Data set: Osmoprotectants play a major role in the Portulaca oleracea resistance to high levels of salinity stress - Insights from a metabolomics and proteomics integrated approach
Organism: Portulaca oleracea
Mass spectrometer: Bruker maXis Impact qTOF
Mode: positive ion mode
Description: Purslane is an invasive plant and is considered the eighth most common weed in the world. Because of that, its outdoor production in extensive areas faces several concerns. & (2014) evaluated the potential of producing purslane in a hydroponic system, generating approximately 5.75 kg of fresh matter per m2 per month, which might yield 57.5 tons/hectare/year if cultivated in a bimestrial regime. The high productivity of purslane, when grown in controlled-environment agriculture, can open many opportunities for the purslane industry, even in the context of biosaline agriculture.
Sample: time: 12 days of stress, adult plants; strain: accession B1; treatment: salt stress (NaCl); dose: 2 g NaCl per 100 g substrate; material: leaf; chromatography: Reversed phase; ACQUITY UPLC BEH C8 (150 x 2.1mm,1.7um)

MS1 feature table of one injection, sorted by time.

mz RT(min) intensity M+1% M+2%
816.643 5.51 1.2e3 - -
1071.269 5.52 8.2e2 82 -
913.997 5.53 1.1e3 - -
509.850 5.53 1.1e3 - -
601.520 5.53 9.6e2 - -
722.517 5.53 9.6e2 - -
430.913 5.53 9.5e2 - -
1042.247 5.53 9.5e2 - -
782.569 5.53 8.1e2 - -
778.233 5.54 1.3e3 - -
720.190 5.54 1.1e3 - -
855.286 5.54 8.7e2 - -
339.290 5.55 1.1e3 - -
308.192 5.55 8.6e2 - -
430.890 5.55 8.1e2 - -
490.861 5.55 8.9e2 - -
855.958 5.57 1.0e3 - -
306.895 5.57 8.9e2 - -
451.334 5.58 1.3e3 - -
299.874 5.58 9.1e2 - -
435.361 5.59 2.1e3 - -
336.930 5.60 1.1e3 - -
436.364 5.60 1.1e3 - -
882.693 5.60 1.0e3 - -
322.916 5.60 8.8e2 - -
453.784 5.60 1.8e3 - -
393.296 5.60 1.5e3 - -
836.610 5.60 1.2e3 - -
495.832 5.60 1.2e3 - -
739.538 5.61 1.2e3 - -
897.655 5.61 1.0e3 - -
297.878 5.63 1.1e3 - -
778.568 5.63 9.6e2 - -
782.568 5.63 8.4e2 - -
971.706 5.63 8.2e2 - -
1013.226 5.63 8.0e2 - -
431.241 5.64 8.5e2 - -
452.396 5.64 8.4e2 - -
441.409 5.65 1.4e3 44 -
816.927 5.65 1.2e3 - -
810.079 5.65 9.8e2 - -
868.687 5.65 9.5e2 - -
300.896 5.65 9.3e2 - -
595.505 5.65 9.2e2 - -
759.564 5.65 8.9e2 - -
952.693 5.65 8.5e2 - -
423.399 5.67 1.4e3 - -
1071.267 5.67 8.9e2 - -
859.706 5.68 1.3e3 54 -
1158.329 5.68 1.0e3 - -
1042.246 5.68 9.9e2 69 -
836.274 5.69 1.2e3 - -
758.221 5.69 8.0e2 - -
371.226 5.70 8.5e2 - -
431.243 5.70 1.0e3 - -
468.389 5.71 1.0e3 - -
397.273 5.72 8.7e2 - -
983.706 5.72 8.5e2 - -
642.803 5.73 1.1e3 - -
430.913 5.73 1.1e3 - -
867.620 5.73 8.2e2 - -
619.529 5.74 1.0e3 - -
700.509 5.74 9.8e2 - -
1002.761 5.74 9.2e2 - -
720.191 5.75 1.1e3 - -
570.454 5.75 8.0e2 - -
768.627 5.75 1.4e3 52 -
782.566 5.75 9.4e2 - -
700.553 5.76 9.8e2 - -
832.238 5.76 8.4e2 - -
977.501 5.76 8.1e2 - -
1042.746 5.76 8.0e2 - -
797.245 5.77 1.1e3 - -
932.677 5.78 1.1e3 - -
700.843 5.78 1.1e3 - -
758.221 5.78 8.0e2 - -
341.306 5.79 1.0e3 - -
299.260 5.79 8.4e2 - -
526.431 5.79 8.2e2 - -
637.560 5.80 2.0e3 - -
984.515 5.80 1.0e3 - -
925.662 5.81 1.1e3 - -
802.632 5.81 1.1e3 - -
489.807 5.81 1.1e3 - -
1012.725 5.81 9.4e2 - -
1007.716 5.81 9.0e2 - -
896.644 5.82 1.7e3 - -
565.568 5.82 1.2e3 - -
871.574 5.82 9.7e2 59 -
354.285 5.82 8.8e2 - -
324.153 5.83 9.0e2 - -
937.532 5.84 1.6e3 67 59
777.898 5.84 1.2e3 - -
955.186 5.84 1.0e3 - -
643.522 5.84 9.4e2 - -
638.564 5.84 8.9e2 - -
662.149 5.85 9.8e2 - -
909.533 5.85 8.9e2 - -
344.228 5.85 1.3e3 - -
739.204 5.85 1.0e3 - -
931.499 5.86 2.1e3 85 50
491.839 5.86 1.2e3 - -
962.526 5.87 1.7e3 44 -
874.636 5.87 1.3e3 - -
893.981 5.87 1.2e3 - -
891.528 5.87 1.2e3 - -
1438.926 5.87 1.1e3 124 104
369.374 5.87 1.0e3 - -
868.123 5.87 9.3e2 - -
926.163 5.88 1.1e3 - -
908.527 5.88 1.1e3 - -
983.514 5.88 1.0e3 - -
918.529 5.89 1.4e3 - -
907.522 5.89 1.2e3 - -
839.101 5.89 1.0e3 - -
1010.400 5.89 8.9e2 - -
991.052 5.89 8.8e2 - -
914.000 5.89 8.5e2 - -
306.894 5.90 8.6e2 - -
438.379 5.90 8.4e2 - -
309.352 5.91 1.2e3 - -
391.353 5.92 1.8e3 - -
959.963 5.92 9.0e2 - -
473.829 5.92 8.8e2 - -
482.406 5.93 1.1e3 - -
778.566 5.93 9.8e2 - -
758.222 5.93 9.1e2 - -
810.080 5.93 8.2e2 - -
549.407 5.94 1.3e3 - -
874.970 5.94 1.2e3 - -
331.922 5.94 1.2e3 - -
378.900 5.94 1.1e3 - -
781.060 5.95 9.2e2 - -
580.545 5.95 1.5e3 - -
608.473 5.95 1.5e3 - -
681.162 5.95 1.1e3 - -
495.834 5.95 9.3e2 - -
983.704 5.95 9.3e2 - -
586.541 5.96 1.8e3 - -
315.158 5.96 8.8e2 - -
468.390 5.96 8.1e2 - -
585.501 5.97 1.7e3 57 -
1070.768 5.97 9.5e2 - -
955.185 5.97 8.5e2 - -
719.856 5.98 9.1e2 - -
546.511 5.99 1.1e3 - -
897.644 5.99 9.4e2 - -
642.801 5.99 9.4e2 - -
602.478 6.00 1.8e3 54 -
855.956 6.00 1.1e3 - -
718.777 6.00 8.2e2 - -
300.895 6.01 1.1e3 - -
522.600 6.02 9.4e2 - -
840.648 6.03 2.2e3 - -
897.143 6.03 9.4e2 - -
872.638 6.04 1.5e3 63 -
371.228 6.04 1.2e3 - -
431.241 6.04 8.8e2 - -
592.500 6.05 1.7e3 - -
314.277 6.05 8.6e2 - -
489.807 6.05 2.1e3 - -
551.504 6.05 1.2e3 - -
486.307 6.05 1.1e3 - -
913.331 6.05 1.0e3 - -
867.623 6.05 9.6e2 - -
587.543 6.05 9.4e2 - -
438.380 6.05 9.3e2 - -
359.315 6.05 8.1e2 - -
971.707 6.05 8.0e2 89 -
545.509 6.06 2.0e3 - -
855.287 6.06 1.0e3 - -
952.025 6.07 8.6e2 - -
297.879 6.08 1.0e3 - -
297.243 6.08 9.9e2 - -
300.203 6.08 9.3e2 - -
324.153 6.08 9.0e2 - -
550.629 6.08 8.8e2 - -
797.248 6.09 1.2e3 - -
841.652 6.10 1.2e3 - -
835.940 6.10 9.8e2 - -
424.896 6.10 1.3e3 - -
681.829 6.10 9.7e2 - -
933.011 6.11 1.2e3 - -
406.330 6.11 9.6e2 - -
432.282 6.11 8.7e2 - -
817.262 6.12 1.2e3 - -
913.999 6.12 1.2e3 - -
353.267 6.12 1.2e3 - -
306.894 6.12 9.8e2 - -
1521.973 6.13 1.2e3 - -
866.650 6.13 1.1e3 - -
359.315 6.13 8.1e2 - -
828.693 6.14 2.1e3 - -
933.347 6.14 1.2e3 - -
991.389 6.14 8.6e2 - -
433.332 6.15 8.4e2 - -
1013.227 6.15 8.2e2 - -
435.359 6.15 8.8e2 - -
851.679 6.16 1.4e3 - -
777.898 6.16 1.2e3 - -
